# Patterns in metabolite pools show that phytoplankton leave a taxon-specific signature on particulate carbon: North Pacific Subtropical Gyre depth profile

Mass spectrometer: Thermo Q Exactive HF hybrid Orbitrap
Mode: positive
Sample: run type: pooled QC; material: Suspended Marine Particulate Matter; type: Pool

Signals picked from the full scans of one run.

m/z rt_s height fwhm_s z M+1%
214.900 211 2.9e4 8 - -
159.027 211 2.2e4 28 - -
224.151 211 2.2e4 72 - -
138.066 211 1.4e5 186 - -
107.061 211 6.3e4 138 - -
436.343 211 2.2e4 37 - -
137.082 211 1.9e5 161 - -
152.118 211 1.3e5 139 - -
128.082 211 1.0e5 162 - -
95.061 211 1.0e5 162 - -
154.098 211 8.8e4 162 - -
140.118 211 7.3e4 133 - -
123.092 211 4.5e4 91 - -
141.077 211 2.8e4 128 - -
135.092 211 2.5e4 109 - -
167.129 212 1.8e5 149 - -
165.114 212 1.6e5 103 - -
130.098 212 1.2e5 152 - -
183.124 212 9.8e4 141 - -
154.134 212 5.9e4 137 - -
142.061 212 4.9e4 125 - -
141.114 212 4.7e4 142 - -
114.103 212 4.5e4 145 - -
206.140 212 3.9e4 59 - -
157.109 212 3.4e4 149 - -
125.108 212 3.3e4 58 - -
214.118 212 2.9e4 7 - -
132.113 212 2.8e4 113 - -
177.114 212 2.3e4 44 - -
343.210 212 2.2e4 2 - -
418.553 212 3.9e4 5 - -
331.137 212 2.5e4 4 - -
297.127 212 4.1e4 4 - -
112.087 213 1.7e5 169 - -
166.098 213 6.4e4 156 - -
156.113 213 5.9e4 135 - -
152.082 213 5.1e4 138 - -
488.728 213 5.0e4 4 - -
100.059 213 2.4e4 132 - -
167.093 213 3.5e4 84 - -
142.134 213 3.1e4 51 - -
150.103 213 1.6e5 166 - -
178.109 213 3.2e4 101 - -
111.081 213 2.7e4 6 - -
343.137 213 2.6e4 5 - -
164.082 213 2.3e4 86 - -
121.076 214 2.4e4 105 - -
110.072 214 1.1e5 188 - -
129.122 214 2.7e4 146 - -
209.117 214 2.2e4 6 - -
336.192 215 3.6e4 4 - -
302.208 215 3.3e4 6 - -
111.969 215 7.4e4 215 - -
271.118 215 5.4e4 12 - -
90.948 215 2.2e4 11 - -
169.109 216 5.1e4 120 - -
511.241 216 4.8e4 4 - -
98.080 216 2.5e4 115 - -
251.185 216 4.6e4 8 - -
334.186 216 3.5e4 15 - -
214.900 216 2.6e4 8 - -
208.156 216 2.6e4 99 - -
273.167 216 6.2e4 8 - -
114.967 216 2.5e4 169 - -
346.234 216 2.3e4 4 - -
214.115 217 4.1e4 18 - -
432.281 217 9.3e4 4 1 20
316.223 217 4.6e4 7 - -
437.236 217 2.9e4 3 - -
148.087 217 3.8e4 147 - -
415.254 218 5.3e4 4 - -
110.522 218 4.0e4 21 - -
460.312 218 3.0e4 4 - -
423.224 218 2.4e4 7 - -
396.213 218 2.4e4 3 - -
204.196 219 4.8e4 4 - -
169.145 220 1.2e5 156 - -
163.098 220 6.9e4 106 - -
273.116 220 3.6e4 4 - -
180.124 220 3.3e4 71 - -
183.088 220 2.4e4 131 - -
186.957 220 4.2e4 292 - -
313.128 220 2.6e4 5 - -
179.129 220 2.4e4 54 - -
193.145 220 2.4e4 45 - -
138.103 220 1.8e5 155 - -
206.045 220 6.7e4 4 - -
111.080 220 2.5e4 14 - -
241.105 221 5.9e4 4 - -
122.072 222 2.8e5 181 - -
389.142 222 3.4e4 4 - -
181.145 222 2.5e4 57 - -
446.260 223 3.6e4 4 - -
444.281 223 9.7e4 3 1 19
250.180 223 4.7e4 4 - -
285.205 223 4.4e4 4 - -
110.522 223 3.6e4 3 - -
421.205 223 2.0e5 3 1 20
416.250 223 1.7e5 3 1 20
399.223 223 1.1e5 3 1 20
239.089 224 2.6e5 3 1 9
262.165 224 3.0e4 4 - -
155.070 224 2.9e4 8 - -
217.107 225 2.5e5 3 1 10
335.170 225 2.0e5 3 1 15
370.208 225 1.9e5 3 1 19
398.239 225 1.6e5 3 1 19
173.081 225 8.0e4 4 - -
331.137 225 3.9e4 3 - -
279.171 225 1.6e5 4 1 19
260.186 226 7.0e4 5 - -
216.095 226 7.2e4 8 - -
353.217 226 4.0e4 4 3 69
151.098 227 5.6e4 85 - -
233.608 228 3.0e4 3 - -
321.127 229 2.4e4 3 - -
180.575 229 2.4e4 11 - -
110.522 230 4.5e4 6 - -
435.184 231 3.3e4 3 - -
180.575 231 2.5e4 2 - -
323.091 231 2.4e4 17 - -
338.181 231 2.3e4 3 - -
343.137 231 9.5e4 4 - -
366.213 231 4.6e4 4 - -
366.203 231 3.4e4 5 - -
321.155 231 2.8e4 3 - -
324.181 231 2.8e4 4 - -
375.163 231 2.2e5 3 1 14
335.170 231 9.5e4 3 - -
370.208 231 7.9e4 3 - -
329.150 232 6.9e4 4 1 20
141.007 232 6.4e4 20 - -
110.522 232 4.3e4 2 - -
130.017 232 3.1e4 13 - -
180.575 232 2.8e4 2 - -
181.072 233 4.5e4 12 - -
231.123 233 2.5e4 3 - -
164.067 233 3.2e5 22 1 6
141.051 233 2.8e5 22 1 4
180.073 233 2.2e5 20 - -
182.033 233 6.8e4 19 - -
184.030 233 3.0e4 18 - -
262.050 234 1.1e5 25 - -
403.725 234 2.9e4 3 - -
170.118 234 7.0e4 4 - -
183.078 234 4.5e4 5 - -
159.017 234 4.1e4 18 - -
129.020 234 2.6e4 26 - -
216.096 235 6.5e4 15 - -
166.065 235 4.8e4 19 - -
188.128 235 3.3e4 4 - -
143.004 235 2.4e4 21 - -
142.052 235 3.9e4 19 - -
210.110 235 3.3e4 4 - -
316.224 235 2.8e4 4 - -
152.017 235 2.1e5 4 1 8
146.060 235 1.4e5 3 - -
192.062 235 4.2e4 19 - -
142.123 235 3.7e4 7 - -
110.522 236 5.3e4 7 - -
94.046 236 5.2e4 21 - -
180.575 236 2.8e4 6 - -
172.133 236 2.8e4 9 - -
292.027 236 2.3e4 3 - -
127.039 236 2.9e5 2 - -
111.045 236 6.7e4 3 - -
109.029 236 5.5e4 2 - -
165.068 237 4.5e4 19 - -
141.984 237 2.8e4 55 - -
287.149 239 2.1e5 3 1 15
327.142 239 9.1e4 3 1 15
350.218 239 2.3e5 3 1 18
229.107 239 3.0e4 3 - -
290.160 239 2.8e4 3 - -
162.055 239 3.5e4 3 - -
180.575 240 2.4e4 4 - -
342.153 241 3.4e5 3 1 15
503.771 241 2.7e4 3 2 71
243.123 241 2.9e4 4 - -
329.150 243 6.6e4 4 1 19
120.081 243 2.8e4 5 - -
195.123 244 5.2e4 3 - -
304.166 245 4.0e4 4 - -
287.149 246 1.5e5 5 1 17
350.218 246 1.4e5 5 1 17
216.096 246 5.6e4 8 - -
327.142 246 5.6e4 4 - -
110.522 247 6.4e4 10 - -
328.721 248 3.9e4 4 2 40
476.307 248 5.7e4 3 - -
366.213 248 3.9e4 4 - -
343.137 249 1.4e5 3 1 16
338.181 249 2.4e4 3 - -
279.171 249 2.4e5 4 1 17
216.096 249 5.7e4 6 - -
520.278 249 4.2e4 4 1 34
113.024 250 1.9e5 2 - -
111.045 250 1.6e5 2 - -
141.047 250 1.3e5 2 - -
99.045 250 1.2e5 2 - -
130.087 250 7.7e4 2 - -
115.039 250 7.6e4 2 - -
109.029 250 5.9e4 2 - -
145.050 250 5.8e4 1 - -
126.055 250 4.7e4 2 - -
416.721 250 3.1e4 2 - -
184.986 250 2.3e4 60 - -
110.522 250 5.7e4 2 - -
320.724 251 1.2e5 3 2 33
461.566 252 2.7e4 3 - -
144.982 252 1.0e5 4 - -
507.208 252 3.3e4 14 1 34
345.153 252 2.3e4 4 - -
146.980 253 3.8e4 5 - -
490.287 253 2.2e4 2 - -
272.186 253 3.8e4 4 - -
394.234 253 2.4e4 2 - -
384.162 254 1.3e5 3 1 18
252.080 254 6.7e4 2 - -
216.096 254 5.0e4 2 - -
405.136 254 1.7e5 3 1 14
382.150 254 1.1e5 2 - -
231.567 254 7.9e4 2 - -
377.146 254 5.7e4 3 - -
223.578 254 3.1e4 2 - -
382.157 254 2.4e4 2 - -
239.553 254 2.2e4 2 - -
488.307 255 2.9e5 3 1 23
299.168 255 2.6e4 3 - -
241.102 255 2.4e4 2 - -
468.245 256 8.7e4 3 1 17
216.095 256 4.7e4 5 - -
445.169 256 2.5e4 9 - -
126.055 257 2.8e5 2 - -
115.039 257 2.7e5 2 - -
109.029 257 2.6e5 2 - -
127.050 257 2.3e5 2 - -
96.045 257 2.0e5 2 - -
112.076 257 1.9e5 2 - -
102.056 257 1.8e5 2 - -
98.061 257 1.8e5 2 - -
195.123 257 1.5e5 13 - -
153.055 257 1.1e5 2 - -
128.071 257 1.0e5 2 - -
112.040 257 1.0e5 2 - -
101.060 257 1.0e5 2 - -
97.065 257 9.2e4 2 - -
114.055 257 8.0e4 2 - -
125.060 257 7.4e4 2 - -
110.522 257 7.2e4 3 - -
142.087 257 6.7e4 2 - -
124.040 257 5.7e4 2 - -
145.050 257 5.6e4 2 - -
144.066 257 5.4e4 2 - -
138.055 257 4.8e4 2 - -
143.070 257 4.6e4 2 - -
155.070 257 4.5e4 2 - -
144.102 257 4.3e4 2 - -
97.029 257 4.2e4 1 - -
157.086 257 3.7e4 2 - -
123.044 257 3.7e4 3 - -
122.060 257 3.2e4 2 - -
132.102 257 3.1e4 3 - -
137.071 257 2.9e4 2 - -
181.086 257 2.6e4 2 - -
153.066 257 2.5e4 3 - -
135.044 257 2.2e4 8 - -
330.109 257 2.3e4 2 - -
158.962 258 2.7e5 298 - -
375.232 259 2.6e4 2 - -
370.208 260 8.7e4 3 1 14
375.163 260 3.9e4 3 - -
479.211 260 3.6e4 3 - -
343.137 260 2.6e4 4 - -
371.132 261 8.7e4 3 1 15
394.208 261 5.5e4 3 - -
474.256 261 3.6e4 3 - -
366.177 261 2.6e4 2 - -
398.239 261 2.5e4 3 - -
379.197 261 2.3e4 5 - -
405.176 261 1.3e5 5 1 25
440.214 261 2.5e4 5 - -
128.951 262 1.2e5 394 - -
433.169 263 3.0e4 4 - -
496.223 264 6.6e4 3 2 54
428.213 264 3.3e4 3 - -
344.255 264 2.2e4 6 - -
421.772 265 2.8e4 2 - -
141.047 265 1.1e5 2 - -
447.184 265 1.0e5 3 1 23
195.123 265 8.3e4 19 - -
470.260 265 4.4e4 3 - -
442.229 265 3.7e4 2 - -
407.192 265 3.0e4 3 - -
137.065 265 2.3e4 4 - -
216.095 266 4.9e4 18 - -
260.128 266 1.2e5 3 1 17
456.270 267 2.5e4 3 2 51
461.203 267 2.9e4 15 - -
348.156 268 8.2e4 4 1 15
288.182 269 6.2e4 3 - -
263.149 269 2.4e4 3 - -
308.207 269 2.2e4 4 - -
285.131 269 4.2e4 2 - -
520.334 269 3.3e4 2 - -
141.984 270 2.2e4 7 - -
418.208 270 2.5e4 9 - -
359.170 271 1.5e5 4 1 18
399.163 271 4.2e4 4 - -
232.083 271 2.8e4 3 - -
422.239 272 1.9e5 4 1 21
301.129 272 5.5e4 4 - -
456.163 272 1.2e5 3 1 20
394.208 272 3.3e4 4 - -
177.128 272 2.4e4 5 - -
442.590 274 5.3e4 3 3 88
214.064 274 2.6e4 31 - -
111.021 275 1.5e5 59 - -
340.260 275 7.7e4 3 1 21
364.197 275 6.9e4 2 - -
355.139 275 3.3e4 9 - -
357.116 275 2.6e4 2 - -
394.234 275 2.2e4 5 - -
180.055 275 1.0e5 3 2 11
303.144 275 8.5e4 3 1 15
382.208 275 4.5e4 3 - -
359.110 275 3.2e4 3 - -
381.138 275 2.3e4 3 - -
401.179 276 1.1e5 3 1 17
216.096 276 5.5e4 18 - -
396.223 276 6.2e4 3 1 31
361.186 276 5.2e4 3 - -
424.255 276 3.0e4 3 - -
344.255 277 3.6e4 7 - -
387.166 277 3.5e4 4 - -
450.234 277 3.3e4 4 - -
141.984 277 2.2e4 5 - -
359.208 277 4.4e4 2 2 29
208.083 277 2.6e4 2 - -
419.190 278 4.8e4 2 - -
345.152 278 4.4e4 3 - -
340.197 278 3.7e4 3 - -
366.203 279 2.8e4 3 - -
447.247 279 4.0e4 2 2 54
408.235 279 2.5e4 3 - -
542.295 280 4.5e4 2 2 49
336.192 280 3.0e4 4 - -
281.223 281 2.7e4 3 - -
113.024 281 1.0e5 2 - -
195.123 281 1.0e5 5 - -
115.039 281 3.6e4 2 - -
126.055 281 2.5e4 3 - -
488.271 282 5.4e4 4 1 22
234.093 282 9.0e4 3 2 24
467.180 282 5.7e4 3 1 25
211.091 282 3.6e4 3 - -
403.730 282 3.6e4 3 - -
493.227 282 3.4e4 3 - -
321.155 284 2.4e4 3 - -
446.725 284 2.2e4 3 - -
197.118 285 7.8e4 4 - -
439.249 285 3.0e4 2 - -
109.029 285 1.8e5 2 - -
99.045 285 1.4e5 2 - -
195.123 285 1.4e5 9 - -
313.126 285 1.4e5 3 1 13
113.024 285 9.4e4 2 - -
336.202 285 5.8e4 3 - -
145.050 285 3.7e4 3 - -
115.039 285 3.7e4 2 - -
97.029 285 3.1e4 3 - -
308.171 285 2.9e4 3 - -
141.055 285 2.8e4 4 - -
291.144 285 2.5e4 2 - -
297.152 285 2.2e4 2 - -
364.233 286 4.2e4 3 - -
426.709 286 3.1e4 3 2 43
301.165 286 2.8e4 3 - -
141.984 286 2.3e4 6 - -
166.080 287 4.3e4 3 - -
350.208 287 3.0e4 8 - -
599.808 287 3.0e4 2 2 61
420.223 288 3.3e4 3 - -
171.993 288 3.1e5 274 - -
216.096 288 5.8e4 22 - -
214.116 288 3.0e4 11 - -
401.179 288 3.0e4 3 - -
389.857 289 9.6e4 3 3 63
480.601 289 3.4e4 3 3 74
134.072 289 3.1e4 4 - -
408.250 289 2.7e4 2 - -
442.229 291 7.7e4 3 1 15
447.184 291 7.7e4 3 1 22
392.228 291 3.4e4 3 - -
407.192 291 3.2e4 3 - -
482.260 291 7.0e4 4 1 22
419.192 291 6.0e4 9 1 23
470.260 291 3.2e4 2 - -
295.178 291 1.2e5 3 2 24
303.176 291 5.3e4 3 - -
